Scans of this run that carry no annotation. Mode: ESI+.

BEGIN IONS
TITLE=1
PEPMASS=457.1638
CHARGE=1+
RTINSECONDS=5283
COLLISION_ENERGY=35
439.3498 100
438.4122 27
429.3452 24
421.3392 25
383.0276 27
378.0227 18
353.2154 26
340.9672 24
253.0492 20
249.2776 19
END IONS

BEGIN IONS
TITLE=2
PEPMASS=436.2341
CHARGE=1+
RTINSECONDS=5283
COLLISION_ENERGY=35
427.4152 5
419.9888 22
418.9243 100
405.3951 5
402.2483 10
401.3529 17
391.2367 8
387.2642 7
373.2575 6
END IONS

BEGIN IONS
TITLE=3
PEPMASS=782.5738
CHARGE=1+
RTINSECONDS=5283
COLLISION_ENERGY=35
773.3146 56
764.4540 86
763.3327 51
705.5229 74
704.6460 74
609.6477 51
607.4677 100
598.6736 54
563.1262 54
513.6078 54
END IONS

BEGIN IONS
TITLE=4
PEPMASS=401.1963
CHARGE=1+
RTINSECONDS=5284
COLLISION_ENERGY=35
383.1335 100
355.2524 53
331.2282 51
317.1411 81
313.2256 93
303.1200 47
243.1790 52
169.1189 59
155.0052 82
140.9813 48
END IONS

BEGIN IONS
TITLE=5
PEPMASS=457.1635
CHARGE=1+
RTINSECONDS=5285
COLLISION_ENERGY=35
439.4305 100
438.4396 15
429.4058 31
421.2087 13
417.1866 21
411.3747 17
398.4802 13
390.4033 13
378.3791 15
182.8889 17
END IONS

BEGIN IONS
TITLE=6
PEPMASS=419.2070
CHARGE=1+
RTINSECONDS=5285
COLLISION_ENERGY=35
402.3453 100
401.2687 52
300.2369 13
255.0978 38
232.1236 37
231.0666 87
207.0471 20
169.0083 55
151.9808 19
151.0213 84
END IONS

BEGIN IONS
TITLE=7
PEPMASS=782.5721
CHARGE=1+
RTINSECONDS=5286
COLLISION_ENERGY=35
764.5482 100
763.6893 67
761.3008 66
727.4720 54
718.5374 62
683.1442 50
584.3346 67
565.7332 63
502.5207 75
343.0446 75
END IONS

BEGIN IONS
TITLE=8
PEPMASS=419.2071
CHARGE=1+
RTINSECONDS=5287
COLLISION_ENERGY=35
402.3878 70
401.3324 58
360.2311 24
359.4067 11
340.6797 15
255.0619 28
230.9642 100
207.1270 13
169.1045 21
151.0107 51
END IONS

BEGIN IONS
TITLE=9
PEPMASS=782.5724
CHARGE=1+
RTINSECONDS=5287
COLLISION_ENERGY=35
773.7766 38
765.8453 33
764.7408 100
726.1609 27
720.7704 27
633.9014 59
610.6227 22
558.5230 27
502.2095 72
377.2065 23
END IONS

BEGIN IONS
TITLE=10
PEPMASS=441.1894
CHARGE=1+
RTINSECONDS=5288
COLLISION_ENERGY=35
423.4253 100
422.6646 22
413.3658 6
383.4334 5
381.2814 31
367.7722 24
303.2148 33
286.0829 6
249.2582 10
199.0885 12
END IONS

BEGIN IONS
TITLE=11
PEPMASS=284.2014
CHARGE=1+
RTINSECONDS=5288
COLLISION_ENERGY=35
266.2205 14
256.2015 96
254.1763 15
242.1615 18
200.1676 32
199.0043 18
186.0238 21
157.0081 100
156.0137 30
129.9959 22
END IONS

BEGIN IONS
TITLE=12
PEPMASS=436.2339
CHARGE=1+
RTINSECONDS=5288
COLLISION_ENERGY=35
420.1864 93
419.4796 100
409.3039 14
408.3950 12
402.3214 38
401.2072 10
391.2638 29
387.2499 12
379.0693 16
326.2304 9
END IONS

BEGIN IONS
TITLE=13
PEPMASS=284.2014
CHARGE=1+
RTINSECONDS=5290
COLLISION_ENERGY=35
266.2637 20
256.1981 98
254.1793 18
242.2698 16
200.0727 31
199.1126 19
186.1319 22
156.9862 100
156.0217 31
130.0552 25
END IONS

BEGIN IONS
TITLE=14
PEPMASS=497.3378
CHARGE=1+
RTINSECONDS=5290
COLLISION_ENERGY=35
479.4786 100
185.0838 29
END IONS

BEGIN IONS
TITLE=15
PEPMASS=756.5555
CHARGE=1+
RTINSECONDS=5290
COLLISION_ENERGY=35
740.4090 100
739.2833 91
657.3768 83
648.7723 38
641.9190 38
560.3864 56
505.5243 62
497.2928 62
419.1990 32
243.2391 36
END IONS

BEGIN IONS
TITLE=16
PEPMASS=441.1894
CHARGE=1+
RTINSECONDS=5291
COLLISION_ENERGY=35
423.2466 100
396.4372 7
385.6626 9
381.2417 28
367.7963 22
303.2389 11
289.3232 7
263.0603 7
199.0451 30
183.0770 10
END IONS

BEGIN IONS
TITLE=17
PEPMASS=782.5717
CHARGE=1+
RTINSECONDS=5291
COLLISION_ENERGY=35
765.6448 100
751.6259 38
740.8219 32
739.5771 59
736.6337 32
690.9855 27
593.3677 43
579.3502 32
563.8812 41
396.4887 54
END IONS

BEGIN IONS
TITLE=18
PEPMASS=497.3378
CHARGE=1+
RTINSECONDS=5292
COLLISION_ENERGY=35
479.5290 100
478.9184 12
185.0554 34
END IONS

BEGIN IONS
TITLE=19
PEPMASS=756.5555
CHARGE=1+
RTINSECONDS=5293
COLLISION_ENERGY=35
734.8526 38
683.9755 41
628.5208 35
606.5336 54
600.2879 41
523.5385 51
504.4708 100
496.3678 43
479.7274 54
477.4237 82
END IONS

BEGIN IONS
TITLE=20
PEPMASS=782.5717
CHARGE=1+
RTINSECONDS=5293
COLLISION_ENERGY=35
766.1033 86
765.4551 100
751.4245 37
741.6265 77
723.4819 49
712.8860 51
695.2714 37
628.9602 35
619.0320 35
608.7454 57
END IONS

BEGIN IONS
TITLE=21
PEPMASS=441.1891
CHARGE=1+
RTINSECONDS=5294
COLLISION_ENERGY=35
423.3937 100
405.6784 14
385.9435 18
381.2585 82
380.3238 15
379.4241 15
367.8961 51
249.0850 13
187.0257 18
157.0639 17
END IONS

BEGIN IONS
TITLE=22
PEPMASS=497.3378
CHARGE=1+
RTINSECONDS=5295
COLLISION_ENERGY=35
479.3871 100
185.0167 34
END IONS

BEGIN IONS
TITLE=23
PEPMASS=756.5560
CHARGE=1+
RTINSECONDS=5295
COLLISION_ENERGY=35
737.5793 69
733.7144 44
719.6815 27
714.2594 53
712.5064 30
696.9960 100
662.1226 34
625.3755 36
574.0522 34
500.5324 55
END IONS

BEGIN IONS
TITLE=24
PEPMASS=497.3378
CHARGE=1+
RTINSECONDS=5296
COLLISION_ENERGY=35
480.4013 100
479.4010 63
186.0191 5
184.9930 49
END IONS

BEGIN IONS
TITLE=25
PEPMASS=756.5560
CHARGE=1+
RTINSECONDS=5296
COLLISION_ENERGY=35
740.3969 100
739.0527 20
645.3603 28
632.5074 18
626.6358 15
588.4822 16
559.4197 17
496.4937 18
330.9781 16
274.7592 34
END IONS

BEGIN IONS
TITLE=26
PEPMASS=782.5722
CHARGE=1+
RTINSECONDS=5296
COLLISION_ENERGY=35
765.4809 100
753.3736 21
710.3588 28
647.5386 17
644.6085 20
625.0190 21
587.4244 20
569.1271 20
496.8294 19
359.1855 24
END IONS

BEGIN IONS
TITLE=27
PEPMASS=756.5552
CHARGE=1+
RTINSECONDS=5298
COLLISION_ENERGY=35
738.5724 100
714.3464 55
710.3347 43
614.5490 46
559.5032 34
500.5225 77
496.6789 35
478.2037 55
435.4562 33
371.3527 43
END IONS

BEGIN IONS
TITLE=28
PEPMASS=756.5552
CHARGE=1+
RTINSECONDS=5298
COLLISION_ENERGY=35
739.3216 100
725.2318 28
720.8627 31
713.3887 31
691.0001 50
654.0103 41
579.3159 46
500.6688 54
461.3380 33
428.7819 31
END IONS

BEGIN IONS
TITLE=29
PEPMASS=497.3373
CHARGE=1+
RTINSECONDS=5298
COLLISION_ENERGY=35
480.5022 59
479.4035 100
184.9617 48
END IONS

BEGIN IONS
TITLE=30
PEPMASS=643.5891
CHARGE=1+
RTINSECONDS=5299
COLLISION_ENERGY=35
625.4580 100
600.7708 16
598.0239 22
596.5250 15
557.0779 17
533.1992 15
509.8665 19
485.1841 20
459.5245 14
287.2890 14
END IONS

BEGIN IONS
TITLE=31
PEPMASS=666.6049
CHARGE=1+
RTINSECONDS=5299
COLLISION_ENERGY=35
657.0184 26
648.5944 100
631.0220 36
617.3962 35
604.3699 23
602.2140 28
568.3878 36
500.2614 24
466.2706 21
429.6533 68
END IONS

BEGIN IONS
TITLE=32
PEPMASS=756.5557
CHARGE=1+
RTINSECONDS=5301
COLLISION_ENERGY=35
738.4109 34
737.6856 100
714.2755 59
676.6180 18
615.8370 16
531.9475 16
500.1974 76
472.4473 17
358.3051 20
341.3608 26
END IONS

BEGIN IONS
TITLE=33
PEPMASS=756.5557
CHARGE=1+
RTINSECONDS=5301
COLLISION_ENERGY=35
729.6406 41
685.2385 41
646.6567 42
626.6199 41
614.7750 56
577.5035 38
573.6888 100
555.2289 38
505.3125 41
500.4553 97
END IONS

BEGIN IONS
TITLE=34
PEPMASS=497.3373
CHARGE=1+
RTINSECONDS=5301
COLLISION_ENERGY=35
480.4137 77
479.3965 100
186.0341 5
185.0176 46
END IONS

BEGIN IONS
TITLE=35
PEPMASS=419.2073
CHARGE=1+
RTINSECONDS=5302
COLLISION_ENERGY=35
410.0312 15
401.2617 100
391.3238 16
373.1970 18
359.2313 17
356.9856 16
345.3594 11
231.0247 21
150.9693 30
133.1389 11
END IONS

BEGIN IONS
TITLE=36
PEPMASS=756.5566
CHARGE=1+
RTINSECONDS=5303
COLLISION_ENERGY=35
739.4584 94
738.6424 91
719.2756 50
707.4498 74
699.8179 48
681.0691 69
658.5507 72
565.8290 100
496.5870 74
478.3141 53
END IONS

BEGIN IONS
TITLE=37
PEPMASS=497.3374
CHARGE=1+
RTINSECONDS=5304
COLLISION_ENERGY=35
481.5019 80
480.4648 100
479.5085 5
187.1508 4
186.0429 12
184.9736 43
END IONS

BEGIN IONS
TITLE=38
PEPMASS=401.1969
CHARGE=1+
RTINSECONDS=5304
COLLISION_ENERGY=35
383.3364 100
355.3806 44
317.1570 42
313.3380 47
283.2577 27
243.2563 41
211.0249 27
169.0180 40
154.9880 57
150.9798 41
END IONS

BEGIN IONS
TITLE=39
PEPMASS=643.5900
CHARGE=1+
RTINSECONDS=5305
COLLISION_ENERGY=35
634.9397 14
626.0817 20
625.2452 100
614.2318 18
586.3770 15
571.1130 24
562.5698 30
559.2528 18
503.5368 21
449.3788 15
END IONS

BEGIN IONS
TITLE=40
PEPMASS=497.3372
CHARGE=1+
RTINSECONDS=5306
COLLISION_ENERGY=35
481.4078 62
480.3827 100
186.0114 14
184.9861 37
END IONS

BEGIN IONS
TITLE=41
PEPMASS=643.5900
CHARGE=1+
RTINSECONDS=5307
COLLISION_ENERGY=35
625.5527 100
596.7204 34
579.7349 35
562.5941 31
559.0891 19
547.8654 31
545.5025 25
429.0927 20
392.7023 20
295.3127 31
END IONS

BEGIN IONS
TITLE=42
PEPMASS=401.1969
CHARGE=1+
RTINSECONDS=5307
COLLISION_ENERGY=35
383.3154 100
355.3502 71
339.2867 45
317.2514 63
313.2463 84
283.2026 46
229.0992 57
169.1071 61
155.0400 55
151.0299 51
END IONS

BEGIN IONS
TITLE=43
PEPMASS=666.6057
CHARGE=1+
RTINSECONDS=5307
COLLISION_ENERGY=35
659.5968 24
657.3199 23
649.5401 23
648.3365 100
627.3979 25
620.5927 31
592.7723 25
555.3036 28
429.1994 24
397.9393 23
END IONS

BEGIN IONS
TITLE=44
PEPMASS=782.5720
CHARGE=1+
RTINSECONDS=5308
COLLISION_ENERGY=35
764.8364 100
761.5637 28
721.3539 62
669.6957 38
646.9522 38
551.3248 38
533.4831 50
522.3834 95
502.4989 82
493.5122 33
END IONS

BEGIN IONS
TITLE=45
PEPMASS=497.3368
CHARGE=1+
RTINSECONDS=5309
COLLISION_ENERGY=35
481.4591 51
480.4192 100
186.0724 13
184.9903 35
END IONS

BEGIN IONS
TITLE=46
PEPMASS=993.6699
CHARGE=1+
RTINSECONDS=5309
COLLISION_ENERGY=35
933.3156 6
601.3469 9
511.5027 11
497.5010 100
496.7916 15
479.4230 49
END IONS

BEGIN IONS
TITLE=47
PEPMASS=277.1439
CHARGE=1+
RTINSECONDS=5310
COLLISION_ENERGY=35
259.2243 45
249.3135 5
235.1621 82
233.1251 6
219.0695 6
207.0715 5
195.1331 21
193.1484 5
82.9559 100
END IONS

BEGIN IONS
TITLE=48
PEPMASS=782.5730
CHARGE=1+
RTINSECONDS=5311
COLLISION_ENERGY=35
764.7172 100
742.4658 54
688.5646 64
684.2677 42
667.3749 61
594.2319 87
534.4141 68
520.6728 58
338.1341 59
243.0829 45
END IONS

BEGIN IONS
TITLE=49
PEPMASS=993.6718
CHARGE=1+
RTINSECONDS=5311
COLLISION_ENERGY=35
601.3754 9
511.4437 6
497.4363 100
479.4432 30
END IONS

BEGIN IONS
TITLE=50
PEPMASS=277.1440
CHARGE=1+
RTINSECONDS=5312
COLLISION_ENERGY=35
267.7068 5
259.2745 24
235.2307 38
231.1177 9
195.1097 15
82.9500 100
END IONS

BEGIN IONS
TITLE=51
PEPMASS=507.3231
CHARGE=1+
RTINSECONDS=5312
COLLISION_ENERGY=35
489.2991 100
476.2246 10
475.2785 6
442.3255 5
365.4065 47
END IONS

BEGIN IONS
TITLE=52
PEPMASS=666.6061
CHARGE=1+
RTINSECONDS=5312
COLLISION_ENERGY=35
649.3149 100
648.4734 97
631.0203 50
601.0875 93
587.2104 63
569.8239 78
511.9715 50
502.2786 80
479.7418 60
328.2788 50
END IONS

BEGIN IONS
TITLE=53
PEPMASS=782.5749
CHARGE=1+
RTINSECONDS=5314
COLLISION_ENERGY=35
763.5958 100
738.4974 53
721.2720 47
665.5864 49
502.5092 47
501.5961 56
497.3654 41
467.7077 57
452.4815 61
262.1838 39
END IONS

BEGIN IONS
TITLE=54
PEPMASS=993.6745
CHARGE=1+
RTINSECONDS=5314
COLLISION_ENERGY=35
601.4056 13
511.5245 7
497.4489 100
496.3418 5
479.4118 45
END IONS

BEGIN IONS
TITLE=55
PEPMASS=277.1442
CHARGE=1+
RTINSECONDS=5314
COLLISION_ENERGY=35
259.1970 34
249.1968 7
235.9240 5
235.0006 32
220.9920 6
217.1089 5
195.0669 13
174.9782 4
163.1135 10
82.9115 100
END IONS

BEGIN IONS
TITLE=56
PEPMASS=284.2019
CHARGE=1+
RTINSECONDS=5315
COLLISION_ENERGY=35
266.2784 18
256.1696 100
254.2267 15
242.2156 18
200.1639 30
199.1219 21
186.0787 26
156.9879 86
156.0864 29
129.9820 26
END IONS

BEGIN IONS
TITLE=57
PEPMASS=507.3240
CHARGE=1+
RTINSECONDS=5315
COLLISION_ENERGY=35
489.2569 100
488.5596 11
476.3548 5
475.2199 9
365.4010 58
291.2856 6
END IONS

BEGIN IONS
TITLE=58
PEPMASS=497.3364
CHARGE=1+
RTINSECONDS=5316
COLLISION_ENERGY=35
479.3929 100
185.0141 32
END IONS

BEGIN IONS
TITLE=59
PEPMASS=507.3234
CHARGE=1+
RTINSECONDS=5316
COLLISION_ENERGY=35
489.3221 100
476.3828 4
475.3826 10
365.4339 55
END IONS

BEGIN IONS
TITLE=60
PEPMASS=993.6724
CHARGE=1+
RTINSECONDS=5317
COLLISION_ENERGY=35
601.3761 10
511.5121 5
498.4866 28
497.3945 100
480.5280 8
479.4227 37
END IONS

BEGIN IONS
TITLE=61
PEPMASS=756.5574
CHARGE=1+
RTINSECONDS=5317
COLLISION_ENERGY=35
740.8510 80
739.5779 100
714.5407 39
699.1132 31
610.8505 55
590.4472 36
537.9857 31
501.5285 33
495.5428 55
261.2383 33
END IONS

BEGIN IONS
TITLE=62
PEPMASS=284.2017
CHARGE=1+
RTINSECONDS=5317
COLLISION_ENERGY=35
266.2874 14
256.3094 97
254.2367 18
242.1726 17
200.1053 29
199.0131 18
186.0711 23
156.9943 100
155.9918 33
129.9697 25
END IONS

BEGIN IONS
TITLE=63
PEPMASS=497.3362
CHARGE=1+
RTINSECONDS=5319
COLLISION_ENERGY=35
479.3871 100
184.9795 34
END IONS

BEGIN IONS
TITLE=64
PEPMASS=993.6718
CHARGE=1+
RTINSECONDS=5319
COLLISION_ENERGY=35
601.3077 14
511.5471 5
498.4682 24
497.3687 100
480.4276 7
479.4178 40
END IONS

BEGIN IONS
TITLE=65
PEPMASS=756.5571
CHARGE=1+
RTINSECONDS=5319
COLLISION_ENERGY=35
741.0936 59
739.7811 100
722.5580 55
716.3975 43
657.9030 76
500.5245 55
496.6876 44
463.3049 35
419.0082 33
312.1283 44
END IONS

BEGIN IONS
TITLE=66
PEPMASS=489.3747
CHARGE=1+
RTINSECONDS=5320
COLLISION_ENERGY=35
471.4051 100
461.7128 25
431.3512 14
417.3200 23
405.0327 22
391.3847 63
390.2567 23
373.2820 19
363.1652 18
361.2177 23
END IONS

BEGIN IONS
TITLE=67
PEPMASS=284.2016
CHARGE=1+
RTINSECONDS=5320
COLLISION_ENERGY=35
266.2289 17
256.2017 94
254.2303 18
242.2746 18
200.0974 28
199.1244 17
186.0138 22
157.0689 100
155.9919 30
129.9580 28
END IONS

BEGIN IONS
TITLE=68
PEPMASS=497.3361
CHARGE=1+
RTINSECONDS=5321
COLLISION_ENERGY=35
479.4170 100
184.9607 33
END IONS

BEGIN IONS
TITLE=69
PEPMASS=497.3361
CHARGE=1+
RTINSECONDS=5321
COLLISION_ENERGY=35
480.4723 11
479.4315 100
185.0399 33
END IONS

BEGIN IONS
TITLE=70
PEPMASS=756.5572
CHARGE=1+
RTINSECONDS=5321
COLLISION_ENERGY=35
747.0511 23
737.7245 53
728.8948 30
714.3024 40
695.9036 23
679.2070 30
628.6512 52
618.0223 26
500.4470 100
370.2645 23
END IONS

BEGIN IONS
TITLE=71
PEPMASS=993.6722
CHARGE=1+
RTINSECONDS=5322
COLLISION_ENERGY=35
601.2860 10
511.4197 7
498.4622 20
497.3666 100
480.3665 8
479.3611 37
END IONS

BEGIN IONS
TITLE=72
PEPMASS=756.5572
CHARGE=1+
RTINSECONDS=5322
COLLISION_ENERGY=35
739.5350 79
700.2042 100
686.4481 44
623.8497 57
578.4578 57
574.2383 77
503.1821 54
497.5558 40
479.2985 43
327.3163 44
END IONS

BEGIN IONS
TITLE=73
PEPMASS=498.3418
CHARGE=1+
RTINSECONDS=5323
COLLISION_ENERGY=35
479.4278 100
185.0188 31
END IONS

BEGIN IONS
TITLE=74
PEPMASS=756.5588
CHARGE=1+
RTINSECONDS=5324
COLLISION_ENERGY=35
738.5358 83
737.8443 100
607.3951 32
588.8918 38
564.1066 39
560.4154 43
553.7247 38
500.3924 20
327.3384 34
317.2458 22
END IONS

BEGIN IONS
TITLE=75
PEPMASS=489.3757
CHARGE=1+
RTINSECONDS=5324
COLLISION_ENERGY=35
471.4243 100
460.6767 19
431.4922 22
401.4236 15
391.6619 43
390.3793 25
377.4621 17
373.3419 20
363.3876 35
349.3423 17
END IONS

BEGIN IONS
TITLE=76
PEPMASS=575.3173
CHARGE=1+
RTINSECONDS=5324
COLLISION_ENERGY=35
557.3608 29
262.9914 100
245.0754 5
184.8943 10
183.0596 10
END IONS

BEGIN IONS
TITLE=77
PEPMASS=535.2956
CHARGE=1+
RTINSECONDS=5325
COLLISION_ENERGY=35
517.4393 30
516.6264 5
498.2517 7
475.2733 100
364.3445 6
END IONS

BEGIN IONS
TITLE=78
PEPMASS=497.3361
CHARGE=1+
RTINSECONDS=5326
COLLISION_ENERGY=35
480.5280 7
479.4033 100
185.0067 31
END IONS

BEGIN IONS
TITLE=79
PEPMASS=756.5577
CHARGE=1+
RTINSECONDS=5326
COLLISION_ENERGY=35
738.3312 21
737.5877 67
615.7843 16
614.4972 27
542.6206 23
515.6147 27
513.3636 17
496.4675 100
361.4329 22
232.9343 15
END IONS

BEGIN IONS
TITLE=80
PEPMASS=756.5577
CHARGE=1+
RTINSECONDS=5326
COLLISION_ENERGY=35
739.7172 75
728.7106 55
721.5671 49
603.7847 46
591.8160 69
558.8846 57
501.5397 41
500.5485 100
496.5713 47
481.4256 60
END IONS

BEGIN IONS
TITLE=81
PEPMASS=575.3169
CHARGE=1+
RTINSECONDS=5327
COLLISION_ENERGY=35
557.4052 31
479.5572 4
263.0162 100
245.1069 7
202.9345 4
184.9771 8
183.2009 10
END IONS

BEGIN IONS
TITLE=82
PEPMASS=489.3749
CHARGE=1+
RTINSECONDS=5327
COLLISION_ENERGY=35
471.5010 100
461.3300 35
443.5305 29
433.3600 29
405.4854 36
391.3744 39
390.3107 44
363.2430 23
347.3261 53
193.1952 30
END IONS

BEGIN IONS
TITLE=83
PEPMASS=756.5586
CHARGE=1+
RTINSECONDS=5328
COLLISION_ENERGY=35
739.6421 71
725.1110 21
724.4759 22
718.4090 24
717.6910 23
659.9812 30
517.5322 25
497.4246 44
496.4511 100
477.4252 40
END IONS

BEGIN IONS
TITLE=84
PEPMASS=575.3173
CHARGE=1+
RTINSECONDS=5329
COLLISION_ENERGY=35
557.4791 27
263.0226 100
245.0760 7
185.0506 6
183.0359 5
END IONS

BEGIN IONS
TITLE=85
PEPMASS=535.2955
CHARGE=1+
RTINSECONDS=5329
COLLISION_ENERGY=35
517.4705 46
516.2779 11
505.3720 7
492.3544 4
475.2911 100
473.1508 5
401.2181 5
378.7358 4
357.0240 10
185.1234 11
END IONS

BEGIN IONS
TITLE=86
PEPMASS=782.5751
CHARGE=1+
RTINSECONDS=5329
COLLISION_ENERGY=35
765.6126 100
654.4971 74
641.4520 47
635.0821 44
604.4694 50
599.6601 59
523.2525 46
518.3733 52
500.8290 44
453.4124 88
END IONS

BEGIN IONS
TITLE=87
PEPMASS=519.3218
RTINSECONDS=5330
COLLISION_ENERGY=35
501.5162 7
483.2243 4
459.3699 100
271.0799 9
END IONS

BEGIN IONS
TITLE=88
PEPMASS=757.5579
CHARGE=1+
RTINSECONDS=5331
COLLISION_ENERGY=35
739.5906 100
738.6894 33
731.9050 31
698.9899 40
688.7985 33
501.4457 50
500.3936 89
497.1489 33
496.5067 42
407.2882 28
END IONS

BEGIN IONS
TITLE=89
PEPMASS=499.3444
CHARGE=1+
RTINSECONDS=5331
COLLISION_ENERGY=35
481.4134 63
480.3659 100
187.1147 5
186.0996 12
184.9957 39
END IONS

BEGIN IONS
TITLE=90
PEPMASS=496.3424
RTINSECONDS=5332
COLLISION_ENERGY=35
478.5010 100
424.2953 9
184.0691 47
END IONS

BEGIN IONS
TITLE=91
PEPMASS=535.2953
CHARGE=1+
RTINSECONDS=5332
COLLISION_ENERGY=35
517.5003 25
489.2026 6
475.3425 100
341.0423 12
END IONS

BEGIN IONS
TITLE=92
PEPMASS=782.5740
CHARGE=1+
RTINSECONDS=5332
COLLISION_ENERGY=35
765.4218 97
764.6188 61
737.5113 92
693.8004 54
684.6384 48
682.7161 51
669.8543 100
660.5634 52
544.5259 42
518.6142 54
END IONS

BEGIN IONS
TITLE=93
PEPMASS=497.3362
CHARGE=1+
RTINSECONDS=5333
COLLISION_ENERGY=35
481.4051 20
480.4007 100
186.0515 9
185.0167 30
END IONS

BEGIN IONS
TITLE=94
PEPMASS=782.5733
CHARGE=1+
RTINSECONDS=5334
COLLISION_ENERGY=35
769.2677 29
765.4557 100
668.6182 27
652.5709 35
639.2845 37
637.5107 35
620.0264 30
551.3992 32
520.2481 42
469.5690 31
END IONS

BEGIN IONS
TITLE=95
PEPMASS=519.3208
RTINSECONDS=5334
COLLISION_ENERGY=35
501.3121 10
459.3602 100
320.9789 4
271.0980 12
END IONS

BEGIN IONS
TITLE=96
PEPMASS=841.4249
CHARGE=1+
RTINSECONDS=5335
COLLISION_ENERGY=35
823.3241 9
779.5292 6
765.4936 31
711.3273 100
693.4137 22
679.4387 41
531.5178 25
END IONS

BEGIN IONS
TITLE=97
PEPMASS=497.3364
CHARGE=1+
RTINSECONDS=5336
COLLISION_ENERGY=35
481.4300 26
480.4141 100
186.0198 10
184.9913 32
END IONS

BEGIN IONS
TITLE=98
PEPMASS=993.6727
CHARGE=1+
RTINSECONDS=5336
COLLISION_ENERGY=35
601.3357 8
511.5438 7
497.3369 100
479.5324 34
END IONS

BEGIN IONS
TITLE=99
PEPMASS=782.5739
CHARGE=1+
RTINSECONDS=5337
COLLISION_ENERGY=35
764.5026 60
763.1027 23
758.8391 100
746.4003 38
740.5914 63
636.5435 21
542.6180 20
521.2998 19
502.4689 43
255.2697 20
END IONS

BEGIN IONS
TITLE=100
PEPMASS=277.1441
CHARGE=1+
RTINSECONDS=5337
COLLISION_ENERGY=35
259.2064 60
249.2507 17
236.1098 16
235.1959 100
221.0991 16
217.0413 13
203.1267 14
194.9902 21
165.0687 18
82.9256 91
END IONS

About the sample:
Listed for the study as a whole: Petroselinum crispum, blank sample
MS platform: LTQ-FT (Thermo Fisher Scientific)
Run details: organism: Petroselinum crispum; cultivar: Paramount; tissue: root; treatment: cultivation shelf grown, 15N labeled
Data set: LC-MS analysis of parsley
